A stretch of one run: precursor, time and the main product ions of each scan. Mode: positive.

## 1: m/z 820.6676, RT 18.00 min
strong (>30%): 184.0727
medium (5-30%): 104.1068 820.6649 132.1012
weak (<5%): 818.5690 185.0761

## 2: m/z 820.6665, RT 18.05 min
strong (>30%): 184.0727 820.6653 104.1068
medium (5-30%): 132.1014 185.0761
weak (<5%): 818.5700

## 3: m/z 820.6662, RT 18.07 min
strong (>30%): 184.0727 820.6654 104.1066
medium (5-30%): 132.1013 185.0764 818.5699

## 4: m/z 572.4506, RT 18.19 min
strong (>30%): 316.2088
medium (5-30%): 317.2122 232.1148 138.0367 191.1791
weak (<5%): 318.2080 107.0853

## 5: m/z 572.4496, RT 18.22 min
strong (>30%): 316.2086
medium (5-30%): 232.1150 317.2118 138.0370 107.0854
weak (<5%): 191.1789 318.2094 166.0679

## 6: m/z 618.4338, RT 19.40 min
strong (>30%): 316.2089
medium (5-30%): 317.2119 232.1152 138.0366 191.1785
weak (<5%): 318.2074 107.0853

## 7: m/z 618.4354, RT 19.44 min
strong (>30%): 316.2092
medium (5-30%): 232.1151 317.2123 138.0366 107.0849 191.1789 318.2084

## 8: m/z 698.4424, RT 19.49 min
strong (>30%): 698.4413
medium (5-30%): 666.4153 667.4191 506.2532 119.0861 634.3901 476.2433
weak (<5%): 458.3848 696.6138

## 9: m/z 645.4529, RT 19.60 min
strong (>30%): 316.2094
medium (5-30%): 232.1151 317.2123 138.0371 191.1797 233.1187
weak (<5%): 318.2088 107.0853

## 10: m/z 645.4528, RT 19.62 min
strong (>30%): 316.2089
medium (5-30%): 317.2121 232.1151 138.0367 107.0856
weak (<5%): 191.1786 318.2078

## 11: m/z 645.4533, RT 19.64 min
strong (>30%): 316.2086
medium (5-30%): 317.2123 232.1150 138.0368 318.2076 107.0852
weak (<5%): 191.1790

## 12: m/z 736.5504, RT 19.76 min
strong (>30%): 184.0727
medium (5-30%): 736.5474 185.0760 500.3955
weak (<5%): 86.0964

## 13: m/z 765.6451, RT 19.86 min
strong (>30%): 184.0732
medium (5-30%): 500.3942 765.6434 185.0760 501.3969
weak (<5%): 236.1491 86.0965

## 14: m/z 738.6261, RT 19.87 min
strong (>30%): 184.0732
medium (5-30%): 738.6249 736.5488 500.3949 474.3781 236.1502
weak (<5%): 124.9996

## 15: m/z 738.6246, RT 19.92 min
strong (>30%): 184.0734 738.6236
medium (5-30%): 500.3957 736.5482 236.1493 474.3795 185.0767 501.3997

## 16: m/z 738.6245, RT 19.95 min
strong (>30%): 184.0730 738.6237
medium (5-30%): 236.1482 500.3941 736.5481 474.3800 501.3967 185.0764

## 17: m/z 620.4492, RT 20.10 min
strong (>30%): 316.2093
medium (5-30%): 232.1149 317.2125 138.0371 191.1790
weak (<5%): 318.2082

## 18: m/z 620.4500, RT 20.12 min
strong (>30%): 316.2090
medium (5-30%): 317.2129 232.1150 138.0370 107.0859
weak (<5%): 191.1794

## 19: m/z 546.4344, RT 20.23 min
strong (>30%): 318.2247 140.0525
medium (5-30%): 319.2277 87.0260 234.1302
weak (<5%): 191.1785 107.0860

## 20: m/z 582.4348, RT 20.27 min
strong (>30%): 316.2093
medium (5-30%): 232.1152 317.2126 138.0372 107.0856
weak (<5%): 191.1800

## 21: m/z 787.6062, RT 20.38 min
strong (>30%): 184.0731
medium (5-30%): 185.0763 784.5764 783.5733
weak (<5%): 124.9997 186.0779

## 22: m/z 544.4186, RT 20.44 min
strong (>30%): 316.2094
medium (5-30%): 232.1153 138.0370 317.2127 318.2239 107.0855 191.1796 126.0365 140.0530 166.0683

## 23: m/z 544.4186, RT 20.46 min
strong (>30%): 316.2091
medium (5-30%): 232.1151 317.2125 138.0370 107.0854 318.2207 166.0682
weak (<5%): 126.0373 191.1797 233.1191

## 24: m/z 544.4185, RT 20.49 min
strong (>30%): 316.2090
medium (5-30%): 317.2122 232.1153 138.0370 107.0854 191.1794
weak (<5%): 126.0368 318.2096 166.0686

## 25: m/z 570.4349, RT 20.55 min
strong (>30%): 316.2094
medium (5-30%): 232.1154 317.2125 138.0370 107.0855 318.2209 191.1790

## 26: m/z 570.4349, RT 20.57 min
strong (>30%): 316.2095
medium (5-30%): 232.1153 317.2130 138.0372 107.0854 191.1797 126.0369 318.2194

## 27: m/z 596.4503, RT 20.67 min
strong (>30%): 316.2090
medium (5-30%): 232.1151 317.2124 138.0369 107.0862 191.1789 126.0373
weak (<5%): 318.2083 166.0686

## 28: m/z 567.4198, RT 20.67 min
strong (>30%): 316.2095
medium (5-30%): 232.1152 138.0372 107.0855 567.4210 317.2124 191.1790

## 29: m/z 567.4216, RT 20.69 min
strong (>30%): 316.2091
medium (5-30%): 232.1150 138.0371 317.2124 107.0852 567.4185
weak (<5%): 191.1795 121.1006

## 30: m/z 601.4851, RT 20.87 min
strong (>30%): 316.2094
medium (5-30%): 317.2129 232.1154 138.0369 318.2100 107.0856 126.0371 166.0673

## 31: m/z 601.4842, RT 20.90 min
strong (>30%): 316.2092
medium (5-30%): 232.1157 317.2123 138.0369 318.2084 191.1794 107.0859

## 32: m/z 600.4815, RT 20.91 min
strong (>30%): 316.2090
medium (5-30%): 317.2126 232.1159 138.0371 318.2105 191.1801 233.1180
weak (<5%): 107.0858 126.0368

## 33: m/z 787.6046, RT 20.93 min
strong (>30%): 184.0731
medium (5-30%): 185.0765 784.5775 783.5737 124.9999
weak (<5%): 186.0777

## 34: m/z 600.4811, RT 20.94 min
strong (>30%): 316.2090
medium (5-30%): 317.2121 232.1150 138.0371 318.2096
weak (<5%): 191.1791 107.0852

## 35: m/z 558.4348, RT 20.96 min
strong (>30%): 316.2092 318.2243
medium (5-30%): 232.1150 138.0370 317.2126 140.0533 107.0853 191.1791 319.2285 126.0367 234.1303
weak (<5%): 233.1187 121.1011

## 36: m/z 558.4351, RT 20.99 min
strong (>30%): 316.2096
medium (5-30%): 232.1155 138.0370 317.2131 318.2244 107.0855 191.1799 166.0686
weak (<5%): 126.0375 233.1189 121.1011

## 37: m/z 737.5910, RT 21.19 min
strong (>30%): 184.0733
medium (5-30%): 185.0770 734.5583 733.5586 186.0779 737.5939 74.0966 125.0001
weak (<5%): 393.3521

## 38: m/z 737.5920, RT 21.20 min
strong (>30%): 184.0728
medium (5-30%): 185.0766 734.5620 733.5544 737.5908 393.3517 186.0781 86.0965
weak (<5%): 125.0000 74.0961 735.5624

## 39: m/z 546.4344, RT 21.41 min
strong (>30%): 318.2252
medium (5-30%): 319.2285 546.4343 192.0838 138.0370 124.0215
weak (<5%): 320.2267

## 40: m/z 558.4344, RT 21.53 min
strong (>30%): 316.2093
medium (5-30%): 232.1156 317.2126 138.0372 107.0858 191.1796 166.0690 126.0369
weak (<5%): 233.1187

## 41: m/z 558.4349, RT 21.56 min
strong (>30%): 316.2094
medium (5-30%): 232.1149 317.2133 138.0373 107.0854 191.1795 126.0366
weak (<5%): 166.0685

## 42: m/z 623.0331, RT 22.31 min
strong (>30%): 623.0339 540.0073 477.9897 475.9941
medium (5-30%): 393.9718 455.9880 413.9763 558.0183 415.9751 331.9537

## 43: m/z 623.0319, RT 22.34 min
strong (>30%): 623.0322 540.0063 393.9712 477.9902 558.0180 475.9953
medium (5-30%): 455.9864 413.9784 351.9588 415.9734 331.9534

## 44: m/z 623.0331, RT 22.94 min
strong (>30%): 623.0324 540.0075 393.9702 558.0184 477.9906
medium (5-30%): 455.9902 475.9956 331.9534

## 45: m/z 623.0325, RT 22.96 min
strong (>30%): 623.0320 540.0079 477.9919 393.9704 558.0176 455.9879 475.9934
medium (5-30%): 415.9736 413.9759

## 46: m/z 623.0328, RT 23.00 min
strong (>30%): 623.0312 540.0067 477.9887
medium (5-30%): 393.9705 455.9891 558.0163 413.9768 475.9935 415.9742

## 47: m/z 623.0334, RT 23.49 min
strong (>30%): 623.0322 540.0060 477.9901
medium (5-30%): 393.9697 558.0171 475.9929 455.9876 331.9540 413.9757 415.9713

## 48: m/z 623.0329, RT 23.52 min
strong (>30%): 623.0310 540.0064 477.9886 475.9940 558.0159
medium (5-30%): 393.9702 455.9866 413.9761 415.9736

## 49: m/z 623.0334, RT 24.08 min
strong (>30%): 623.0324 540.0089 477.9903 393.9701 558.0174 475.9935 455.9872
medium (5-30%): 413.9772

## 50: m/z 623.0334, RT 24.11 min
strong (>30%): 623.0321 540.0080
medium (5-30%): 558.0175 477.9903 475.9966 393.9704 415.9737 455.9856 413.9790

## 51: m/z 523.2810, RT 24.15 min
strong (>30%): 523.2802
medium (5-30%): 477.2751 478.2797
weak (<5%): 305.0927 461.2818

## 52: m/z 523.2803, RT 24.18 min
strong (>30%): 523.2801
medium (5-30%): 477.2752
weak (<5%): 521.3002 478.2788

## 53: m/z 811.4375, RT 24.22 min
strong (>30%): 184.0732
medium (5-30%): 808.5851 811.4370 551.5396 809.5881 185.0763
weak (<5%): 749.4398

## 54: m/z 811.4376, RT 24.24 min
strong (>30%): 811.4373 184.0731
medium (5-30%): 749.4377 163.1480 750.4404 406.2228 808.5865
weak (<5%): 551.5400 629.2707 809.5901 185.0763 224.0548 751.4429 164.1515 407.2253 611.2603 775.4174 765.4343 356.2237 793.4287 482.2545 344.2217

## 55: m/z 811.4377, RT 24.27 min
strong (>30%): 811.4373 184.0729 749.4378 163.1480
medium (5-30%): 750.4413 406.2224 808.5851 629.2731 224.0549 185.0762
weak (<5%): 751.4439 809.5886 551.5389 705.4481 344.2220 407.2257 164.1513 362.2329

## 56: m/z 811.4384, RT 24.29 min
strong (>30%): 184.0729 811.4373
medium (5-30%): 749.4375 163.1475 808.5850 750.4403 406.2224 809.5876 185.0764
weak (<5%): 629.2719 551.5390

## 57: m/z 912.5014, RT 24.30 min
strong (>30%): 912.5008
medium (5-30%): 163.1481 850.4991 406.2214 160.0750 851.5042 224.0552 730.3347 445.2836
weak (<5%): 394.2210 775.4661 806.5119 457.2846 184.0724

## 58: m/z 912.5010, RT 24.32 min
strong (>30%): 912.5009 163.1474
medium (5-30%): 850.4971 406.2225 224.0550 160.0755 184.0726 730.3352 851.5046 471.2657 445.2847 775.4656

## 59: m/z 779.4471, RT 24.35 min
strong (>30%): 184.0729
medium (5-30%): 779.4473 191.1787
weak (<5%): 185.0754

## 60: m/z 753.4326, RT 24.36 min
strong (>30%): 184.0729
medium (5-30%): 753.4322

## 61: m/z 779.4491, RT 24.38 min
strong (>30%): 184.0726
medium (5-30%): 779.4475 191.1787
weak (<5%): 185.0760

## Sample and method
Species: Dendrilla (sponge)
Preparation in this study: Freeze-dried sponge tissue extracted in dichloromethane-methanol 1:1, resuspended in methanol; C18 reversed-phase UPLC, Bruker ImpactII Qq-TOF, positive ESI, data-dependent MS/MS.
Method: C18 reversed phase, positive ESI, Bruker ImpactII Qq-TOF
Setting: Solomon Islands
Extract: dichloromethane-methanol (1:1)
Material: frozen sponge tissue
Study: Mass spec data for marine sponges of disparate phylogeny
